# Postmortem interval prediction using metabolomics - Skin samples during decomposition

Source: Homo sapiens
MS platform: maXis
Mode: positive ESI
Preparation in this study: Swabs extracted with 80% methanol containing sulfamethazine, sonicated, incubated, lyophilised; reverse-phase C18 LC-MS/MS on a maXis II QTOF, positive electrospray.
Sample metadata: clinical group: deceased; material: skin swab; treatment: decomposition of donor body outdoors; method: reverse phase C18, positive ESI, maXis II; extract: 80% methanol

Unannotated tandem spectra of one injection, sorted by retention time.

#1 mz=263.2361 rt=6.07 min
(95.084 562) (97.101 252) (120.096 266) (135.116 999) (161.107 407) (161.134 348) (175.140 377) (179.161 266)
(179.184 392) (217.198 237) (221.156 555) (245.229 814) (246.222 296)

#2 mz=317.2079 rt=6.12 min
(95.077 18) (98.959 13) (105.029 62) (107.079 23) (111.112 13) (122.103 22) (144.002 19) (149.032 55)
(149.061 425) (149.095 21) (150.028 37) (150.062 99) (151.061 16) (245.156 21) (245.204 17) (280.175 15)
(281.195 17) (317.207 999)

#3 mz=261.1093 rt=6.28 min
(109.106 36) (121.103 26) (158.087 18) (180.185 17) (205.002 17) (216.038 13) (217.075 7) (245.213 17)
(249.099 17) (257.063 30) (258.176 12) (259.115 20) (261.110 999)

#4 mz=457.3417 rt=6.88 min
(89.058 18) (175.110 20) (189.167 16) (207.129 18) (207.169 62) (209.153 21) (229.135 23) (229.158 66)
(233.132 16) (233.152 24) (247.169 22) (399.305 17) (437.338 45) (438.354 22) (441.319 16) (455.269 19)
(455.350 270) (457.345 999)

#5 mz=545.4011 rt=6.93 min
(183.098 14) (189.112 13) (193.103 15) (217.013 11) (226.166 12) (233.062 13) (241.159 13) (279.245 12)
(332.281 15) (337.104 118) (338.117 26) (342.225 13) (345.240 11) (542.419 17) (542.707 14) (543.394 31)
(543.497 13) (545.397 999)

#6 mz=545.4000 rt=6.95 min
(136.111 10) (164.061 11) (233.075 36) (261.110 13) (267.123 14) (269.217 10) (303.155 11) (337.038 18)
(337.101 112) (338.116 28) (339.287 10) (363.136 10) (365.141 10) (386.293 10) (519.031 11) (542.507 15)
(543.361 45) (545.402 999)

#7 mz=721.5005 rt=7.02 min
(156.069 54) (261.103 64) (269.153 62) (279.234 60) (312.201 50) (325.167 63) (337.104 66) (337.142 50)
(355.066 84) (379.152 50) (402.232 71) (407.172 139) (408.185 70) (409.116 54) (449.252 52) (718.545 85)
(719.446 176) (721.503 999)

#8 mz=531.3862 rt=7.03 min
(85.067 58) (95.085 43) (105.067 45) (118.093 47) (184.069 44) (209.074 50) (233.085 70) (315.181 56)
(353.161 47) (357.994 46) (369.252 47) (397.258 48) (485.324 43) (493.308 46) (511.363 46) (515.237 44)
(529.368 237) (531.385 999)

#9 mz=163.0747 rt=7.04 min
(163.042 142) (163.077 999)

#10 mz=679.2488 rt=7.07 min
(337.105 470) (338.068 28) (338.106 88) (339.112 31) (365.134 999) (366.142 191) (367.119 25) (367.153 27)
(677.370 21) (677.478 206)

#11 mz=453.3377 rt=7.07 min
(143.075 77) (167.076 64) (187.114 63) (199.132 70) (205.161 212) (215.150 67) (229.148 63) (233.159 237)
(234.144 67) (239.149 118) (259.201 60) (415.323 59) (435.332 129) (435.371 102) (436.373 90) (451.194 125)
(451.262 999) (451.366 66)

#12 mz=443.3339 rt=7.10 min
(176.126 322) (183.120 333) (191.106 276) (233.084 953) (260.150 260) (283.203 329) (289.133 295) (326.260 272)
(371.154 337) (379.330 398) (407.327 571) (423.370 494) (424.378 375) (425.346 425) (427.302 272) (427.333 578)
(427.367 456) (441.305 999)

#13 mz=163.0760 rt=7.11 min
(106.037 180) (163.074 999)

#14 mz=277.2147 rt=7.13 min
(149.094 918) (174.144 999) (183.148 938)

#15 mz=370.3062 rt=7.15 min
(137.140 52) (139.116 55) (163.110 40) (165.157 65) (202.982 35) (209.203 55) (219.208 54) (239.077 40)
(241.870 34) (253.157 80) (257.197 40) (296.145 44) (333.250 41) (345.234 38) (351.241 42) (355.330 54)
(366.142 32) (370.302 999)

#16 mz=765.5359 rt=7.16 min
(147.082 31) (157.130 29) (215.079 28) (235.150 32) (279.200 27) (313.120 36) (337.098 49) (337.115 54)
(449.221 28) (449.239 27) (451.273 58) (452.256 31) (706.516 31) (747.509 27) (762.557 29) (763.485 35)
(763.539 40) (765.527 999)

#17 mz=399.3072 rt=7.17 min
(83.079 54) (175.118 26) (177.104 44) (205.191 43) (215.135 75) (253.151 49) (258.203 61) (263.235 38)
(265.009 37) (287.065 44) (356.347 27) (381.267 36) (382.366 42) (384.267 29) (397.167 29) (397.301 58)
(397.370 57) (399.306 999)

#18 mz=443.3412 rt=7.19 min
(111.083 564) (199.135 287) (215.170 287) (233.069 443) (234.052 321) (237.109 308) (260.095 287) (287.210 391)
(333.097 287) (341.312 291) (379.335 452) (407.342 360) (409.341 391) (425.326 582) (426.354 382) (427.364 408)
(441.267 577) (441.325 999)

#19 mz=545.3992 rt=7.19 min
(149.099 38) (195.124 33) (227.183 38) (233.069 97) (234.076 63) (235.090 32) (281.160 41) (311.259 38)
(337.101 627) (338.109 97) (350.223 36) (397.197 50) (397.320 34) (413.255 46) (523.266 36) (530.367 35)
(543.132 31) (545.400 999)

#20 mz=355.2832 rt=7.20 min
(117.069 39) (153.090 65) (167.114 37) (183.148 39) (239.088 38) (251.243 38) (282.139 42) (313.255 72)
(313.279 56) (314.233 42) (331.250 48) (331.294 55) (332.294 48) (336.298 48) (349.331 38) (353.254 134)
(353.309 42) (355.279 999)

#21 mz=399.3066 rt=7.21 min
(94.078 52) (107.080 53) (111.098 40) (111.122 50) (145.077 45) (149.054 55) (155.111 63) (161.123 43)
(217.203 61) (253.105 56) (263.182 48) (313.284 52) (379.328 48) (382.331 58) (397.174 43) (397.260 73)
(397.297 45) (399.309 999)

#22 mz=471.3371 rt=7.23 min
(143.103 83) (156.143 67) (169.167 85) (189.056 67) (202.155 72) (215.113 58) (223.173 86) (233.085 93)
(239.239 62) (257.217 60) (313.255 64) (325.106 61) (369.318 67) (411.334 129) (413.327 64) (455.355 145)
(469.348 91) (471.344 999)

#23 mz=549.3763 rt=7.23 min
(233.079 72) (238.196 42) (272.225 35) (319.230 44) (335.221 36) (337.103 615) (338.109 221) (339.130 36)
(339.248 32) (369.272 33) (399.308 47) (433.310 39) (510.324 39) (512.349 35) (529.400 32) (546.404 46)
(547.358 116) (549.375 999)

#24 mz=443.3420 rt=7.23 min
(157.101 111) (171.093 83) (171.120 113) (221.096 81) (227.185 134) (232.926 86) (233.086 147) (235.202 93)
(243.137 89) (273.230 111) (273.265 127) (286.170 92) (409.354 93) (423.372 140) (426.305 139) (441.245 147)
(441.331 159) (443.336 999)

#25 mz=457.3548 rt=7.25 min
(95.083 47) (97.107 35) (117.058 32) (231.173 46) (271.156 66) (421.347 125) (422.346 43) (437.344 135)
(438.344 51) (439.335 124) (439.363 140) (440.301 41) (440.349 85) (441.360 63) (455.198 38) (455.261 62)
(455.350 999) (457.350 711)

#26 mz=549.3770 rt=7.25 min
(109.098 43) (233.023 47) (233.080 136) (234.086 54) (252.127 48) (261.112 55) (337.029 97) (337.099 705)
(338.102 119) (339.078 53) (421.178 41) (477.287 45) (531.398 48) (546.403 457) (547.304 58) (547.361 131)
(547.404 162) (549.378 999)

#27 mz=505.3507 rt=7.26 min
(115.039 49) (189.117 42) (207.101 39) (207.980 36) (225.109 40) (243.124 38) (283.258 34) (309.194 36)
(337.167 54) (377.206 43) (388.301 42) (390.252 38) (401.214 35) (465.292 54) (502.362 92) (503.319 88)
(503.367 59) (505.345 999)

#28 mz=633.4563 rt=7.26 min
(114.119 29) (119.086 24) (147.112 30) (175.151 25) (297.231 24) (332.271 24) (337.107 130) (365.017 24)
(369.102 31) (396.221 34) (423.375 23) (471.301 29) (630.396 56) (631.231 26) (631.409 96) (631.445 52)
(631.472 43) (633.454 999)

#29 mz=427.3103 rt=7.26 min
(157.091 53) (173.095 71) (174.965 52) (185.122 75) (219.175 49) (227.139 60) (255.194 46) (269.127 58)
(299.262 55) (325.208 50) (339.305 52) (353.315 67) (363.320 45) (381.310 49) (409.321 47) (425.261 59)
(425.344 68) (427.308 999)

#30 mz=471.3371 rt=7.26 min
(179.113 91) (191.160 82) (215.170 68) (242.200 84) (261.113 160) (281.285 89) (285.242 86) (295.224 73)
(315.128 73) (327.285 152) (343.070 76) (343.136 96) (371.206 120) (411.322 102) (437.345 86) (453.338 69)
(469.299 71) (471.333 999)

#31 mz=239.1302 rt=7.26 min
(117.094 206) (163.030 102) (163.072 999) (163.125 46) (164.070 169) (182.108 142) (227.259 64)

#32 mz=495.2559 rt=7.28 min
(97.068 51) (177.108 48) (211.160 50) (219.217 59) (239.132 68) (271.219 58) (283.174 64) (337.095 77)
(439.191 58) (440.171 56) (457.310 86) (475.341 103) (479.386 179) (480.396 121) (493.217 57) (493.311 210)
(493.344 280) (495.259 999)

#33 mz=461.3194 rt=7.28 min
(93.074 57) (205.053 47) (225.167 40) (267.169 38) (333.358 44) (346.319 37) (398.354 37) (410.215 45)
(422.335 40) (423.338 54) (425.372 42) (441.324 54) (441.372 69) (443.353 66) (445.349 41) (458.374 98)
(459.345 59) (461.322 999)

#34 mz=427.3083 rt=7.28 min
(123.080 60) (157.105 53) (159.117 48) (181.050 47) (185.132 52) (199.146 61) (216.181 67) (223.137 104)
(253.204 49) (260.208 52) (283.250 51) (293.205 86) (394.358 50) (407.332 67) (409.348 68) (411.351 74)
(425.333 101) (427.309 999)

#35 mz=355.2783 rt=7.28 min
(95.085 75) (117.068 65) (132.089 71) (139.110 70) (181.150 59) (195.108 68) (222.054 52) (247.200 56)
(247.230 49) (247.252 65) (263.248 53) (265.248 150) (295.291 64) (331.238 53) (331.288 188) (349.252 49)
(353.272 70) (355.280 999)

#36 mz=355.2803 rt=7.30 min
(99.043 67) (149.093 49) (157.170 66) (161.025 44) (189.112 57) (193.152 58) (198.078 56) (229.134 42)
(248.227 54) (265.256 46) (270.148 44) (313.300 66) (317.034 53) (331.318 81) (335.282 54) (337.288 67)
(353.272 48) (355.279 999)

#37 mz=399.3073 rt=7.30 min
(95.090 59) (99.075 58) (149.047 71) (177.129 57) (179.177 74) (185.132 69) (213.156 57) (252.202 84)
(260.160 56) (263.174 85) (277.218 71) (357.240 64) (379.314 112) (383.340 64) (397.277 79) (397.296 117)
(397.334 59) (399.306 999)

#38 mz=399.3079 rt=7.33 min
(95.080 70) (99.082 58) (111.110 61) (113.062 82) (163.059 80) (163.117 61) (175.113 54) (179.037 65)
(233.155 109) (235.180 58) (238.185 58) (261.102 54) (285.185 58) (382.315 84) (383.329 104) (397.277 102)
(397.310 142) (399.304 999)

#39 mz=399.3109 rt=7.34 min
(121.062 57) (125.100 56) (173.078 52) (189.125 49) (213.084 62) (239.205 51) (261.114 60) (285.174 50)
(337.074 47) (337.239 64) (341.276 82) (364.278 54) (379.293 48) (383.326 86) (397.189 78) (397.288 96)
(397.329 119) (399.307 999)

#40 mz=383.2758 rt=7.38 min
(126.140 48) (149.136 41) (175.110 71) (178.061 42) (219.218 37) (226.190 36) (297.140 39) (313.218 46)
(339.341 45) (343.181 44) (347.291 55) (363.203 47) (363.272 42) (367.341 123) (381.130 55) (381.283 39)
(381.341 53) (383.275 999)

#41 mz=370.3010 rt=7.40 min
(115.078 126) (149.138 129) (181.123 106) (202.161 181) (211.215 163) (239.821 106) (249.214 103) (269.193 93)
(277.149 116) (311.306 119) (324.333 88) (325.290 103) (333.315 62) (351.265 90) (368.293 134) (370.297 999)

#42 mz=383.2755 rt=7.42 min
(97.051 106) (127.114 98) (145.097 104) (185.106 83) (199.149 81) (201.080 110) (224.117 102) (233.215 102)
(243.159 218) (261.095 89) (269.067 72) (358.183 85) (367.300 115) (367.332 89) (381.098 89) (381.262 74)
(381.331 78) (383.279 999)

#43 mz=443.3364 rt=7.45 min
(95.067 91) (95.088 114) (127.065 88) (139.147 90) (173.099 165) (175.145 90) (233.082 143) (245.229 93)
(315.258 98) (333.144 146) (339.245 106) (349.317 127) (423.320 447) (424.302 140) (425.353 127) (441.252 101)
(441.328 999) (443.330 789)

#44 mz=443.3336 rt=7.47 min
(95.091 79) (127.058 74) (139.002 67) (149.137 69) (157.108 120) (161.067 64) (189.168 91) (192.185 67)
(205.197 79) (269.195 76) (313.239 65) (379.331 71) (423.323 278) (424.352 121) (425.338 79) (441.261 108)
(441.328 441) (443.331 999)

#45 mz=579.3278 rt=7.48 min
(180.958 76) (180.991 748) (216.997 244) (219.002 74) (235.001 353) (237.052 77) (244.983 166) (262.995 999)
(293.118 127) (319.063 102) (337.067 109) (449.193 385) (505.252 219) (506.257 75) (523.266 94) (576.394 127)
(577.419 92) (579.321 544)

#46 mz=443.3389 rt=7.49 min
(95.081 124) (125.137 95) (161.138 134) (191.177 83) (205.183 147) (219.175 117) (227.102 89) (233.070 209)
(249.163 85) (249.187 95) (299.197 100) (314.257 137) (327.262 148) (423.367 236) (425.323 87) (441.317 561)
(441.361 262) (443.332 999)

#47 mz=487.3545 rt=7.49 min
(173.059 49) (191.137 42) (202.107 49) (219.034 44) (233.083 54) (241.096 51) (252.258 61) (267.149 73)
(283.069 43) (330.172 40) (353.310 41) (385.335 49) (451.272 61) (470.225 39) (471.352 78) (484.490 43)
(485.344 235) (487.354 999)

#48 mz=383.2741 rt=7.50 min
(95.089 86) (99.004 69) (115.086 75) (127.037 94) (147.116 52) (163.146 107) (182.089 99) (304.183 49)
(326.145 73) (365.287 107) (365.309 84) (378.672 43) (381.102 58) (381.134 150) (381.181 43) (381.255 118)
(381.356 101) (383.277 999)

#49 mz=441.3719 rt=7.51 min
(109.107 319) (134.112 226) (163.155 253) (173.129 231) (202.169 238) (205.198 439) (219.206 341) (233.080 379)
(259.244 226) (271.233 233) (406.354 231) (423.348 241) (424.364 367) (425.310 211) (425.332 213) (426.334 244)
(439.344 238) (441.367 999)

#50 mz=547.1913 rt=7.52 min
(127.148 66) (179.069 52) (185.108 61) (199.126 61) (222.844 58) (233.085 146) (269.131 52) (275.211 52)
(281.125 80) (288.112 64) (309.276 52) (336.998 153) (337.103 999) (338.112 377) (383.213 52) (427.295 96)
(545.328 53) (545.424 66)

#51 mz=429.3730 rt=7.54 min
(131.082 92) (137.058 83) (163.143 101) (183.103 112) (187.144 96) (189.161 124) (199.146 190) (211.152 85)
(280.212 83) (287.180 106) (287.207 93) (341.159 92) (393.362 103) (409.306 230) (411.357 236) (413.305 126)
(427.304 263) (429.379 999)

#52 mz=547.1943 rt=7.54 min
(99.065 65) (180.037 64) (215.116 72) (233.075 233) (233.164 68) (261.048 64) (265.110 64) (280.118 64)
(337.107 999) (338.078 108) (338.116 217) (363.167 72) (391.289 67) (511.356 77) (544.393 94) (545.315 67)
(545.347 94) (545.428 71)

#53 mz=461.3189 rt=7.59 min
(235.146 282) (241.156 362) (259.154 329) (261.155 304) (273.245 315) (275.260 369) (381.341 496) (409.345 575)
(415.299 351) (427.314 503) (427.349 966) (441.332 362) (443.287 717) (443.332 999) (445.319 557) (445.369 764)
(459.303 308) (459.380 333)

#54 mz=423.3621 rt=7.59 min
(83.063 476) (107.049 460) (125.046 491) (158.107 571) (162.127 611) (171.121 483) (180.988 927) (195.104 523)
(215.173 547) (231.210 999) (237.046 594) (245.223 531) (268.219 483) (279.226 515) (389.279 571) (403.352 476)
(405.356 721) (421.358 507)

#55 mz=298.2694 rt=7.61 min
(95.084 76) (97.103 94) (103.073 80) (107.090 57) (111.119 86) (117.090 43) (121.104 50) (137.120 45)
(237.201 65) (239.235 497) (240.236 72) (257.246 999) (258.242 132) (258.258 145) (275.204 64) (275.256 184)
(276.266 50) (279.224 87)

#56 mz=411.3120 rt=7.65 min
(142.096 750) (173.128 600) (175.146 512) (197.127 425) (207.094 437) (270.211 475) (284.206 237) (293.253 450)
(325.278 187) (363.325 525) (365.351 675) (374.225 600) (393.310 425) (393.345 750) (409.316 999) (409.354 375)

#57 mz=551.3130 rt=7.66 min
(117.095 186) (141.114 178) (163.102 226) (191.097 178) (198.997 295) (217.099 198) (224.038 255) (337.118 182)
(338.111 230) (339.115 206) (355.179 226) (365.119 206) (478.258 307) (479.242 239) (515.424 182) (548.281 210)
(549.279 178) (551.309 999)

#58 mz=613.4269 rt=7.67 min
(125.091 73) (151.082 36) (171.115 45) (175.094 55) (265.247 39) (267.200 44) (297.178 38) (317.168 98)
(331.255 36) (337.113 44) (425.344 70) (427.363 42) (428.339 60) (576.393 37) (610.440 53) (611.287 55)
(611.408 56) (613.421 999)

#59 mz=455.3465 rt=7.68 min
(85.069 266) (121.058 253) (135.123 346) (173.104 315) (177.085 324) (177.165 289) (188.136 235) (189.164 258)
(195.113 400) (199.078 235) (231.206 231) (419.306 293) (427.348 235) (437.322 524) (438.344 271) (453.278 253)
(453.345 999) (455.344 635)

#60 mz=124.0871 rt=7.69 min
(124.036 104) (124.056 128) (124.085 999) (124.243 56)

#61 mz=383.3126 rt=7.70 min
(172.087 101) (179.189 109) (222.060 122) (239.251 189) (325.255 135) (336.145 96) (338.335 77) (339.329 93)
(358.184 162) (365.238 130) (365.279 72) (369.068 37) (381.115 154) (383.311 999)

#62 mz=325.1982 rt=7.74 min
(83.088 66) (129.080 77) (157.121 164) (163.157 97) (167.152 104) (185.156 130) (191.179 70) (199.170 134)
(247.246 319) (248.242 78) (265.217 194) (265.259 408) (266.273 68) (283.244 96) (283.266 326) (284.275 87)
(323.192 84) (325.201 999)

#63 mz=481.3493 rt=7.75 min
(151.106 133) (151.132 106) (167.106 119) (229.134 110) (248.167 117) (249.173 108) (263.229 158) (276.254 102)
(279.242 144) (281.255 106) (300.254 131) (325.229 156) (439.314 104) (465.330 200) (465.426 110) (478.333 127)
(479.345 537) (481.352 999)

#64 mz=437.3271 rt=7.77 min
(95.077 246) (107.091 242) (123.075 202) (131.086 209) (150.104 220) (173.121 444) (175.146 213) (217.113 213)
(255.174 206) (272.220 279) (311.267 999) (324.281 558) (346.106 217) (393.355 272) (419.316 228) (435.270 397)
(435.313 275) (435.353 312)

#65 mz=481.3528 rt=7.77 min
(95.088 397) (115.070 312) (125.098 392) (126.103 267) (183.030 482) (191.114 494) (201.195 358) (203.159 329)
(233.089 363) (233.116 380) (263.240 290) (335.229 369) (400.078 284) (443.401 386) (463.363 272) (479.240 488)
(479.348 505) (481.352 999)

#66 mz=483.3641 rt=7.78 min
(91.053 87) (95.067 77) (105.038 124) (106.992 77) (161.062 79) (171.053 110) (172.098 84) (173.127 92)
(227.068 119) (227.124 94) (228.125 105) (311.224 132) (321.262 92) (444.302 95) (465.230 82) (481.311 97)
(481.357 304) (483.361 999)

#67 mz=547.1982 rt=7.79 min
(185.040 75) (205.041 69) (215.135 67) (223.033 70) (233.079 141) (251.061 57) (265.114 86) (265.152 89)
(337.108 999) (338.094 172) (338.116 171) (339.111 87) (409.339 57) (411.258 65) (526.387 55) (529.481 58)
(545.301 57) (545.390 124)

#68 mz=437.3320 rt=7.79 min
(109.101 254) (155.110 398) (167.030 219) (171.126 230) (182.135 211) (189.165 215) (216.148 219) (231.166 211)
(245.148 230) (249.134 207) (263.282 215) (279.216 328) (297.253 285) (312.211 203) (417.331 258) (417.366 222)
(435.372 258) (437.329 999)

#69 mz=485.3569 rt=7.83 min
(84.082 47) (95.035 72) (126.058 68) (137.021 39) (137.100 86) (175.149 40) (271.152 42) (273.129 49)
(275.256 36) (284.183 50) (325.266 58) (328.295 75) (333.183 37) (411.354 40) (430.088 43) (446.284 71)
(483.374 102) (485.360 999)

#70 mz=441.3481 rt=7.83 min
(137.133 338) (141.118 302) (177.168 380) (187.146 276) (205.161 296) (221.121 338) (229.088 302) (232.147 296)
(263.145 307) (287.264 317) (311.241 281) (343.236 317) (405.341 281) (416.245 338) (422.357 500) (423.344 322)
(439.327 999) (439.371 421)

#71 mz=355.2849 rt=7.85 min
(77.006 537) (83.077 659) (159.115 547) (167.136 500) (177.148 575) (177.978 396) (217.199 452) (296.154 669)
(317.268 640) (320.315 330) (331.243 490) (331.274 820) (331.302 999) (332.306 377) (335.293 471) (337.238 283)
(353.210 735) (353.240 518)

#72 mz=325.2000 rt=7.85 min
(167.132 90) (201.176 70) (209.189 110) (235.163 126) (284.291 100) (305.218 47) (325.197 999)

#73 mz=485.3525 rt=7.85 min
(127.108 79) (173.879 89) (187.151 75) (191.127 70) (208.986 62) (209.128 100) (234.202 66) (273.104 64)
(293.170 88) (333.156 62) (363.124 57) (397.296 67) (433.371 61) (444.352 57) (482.379 98) (483.306 62)
(483.392 99) (485.358 999)

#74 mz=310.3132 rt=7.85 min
(145.098 841) (193.117 263) (213.138 929) (293.187 491) (293.277 859) (293.292 999)
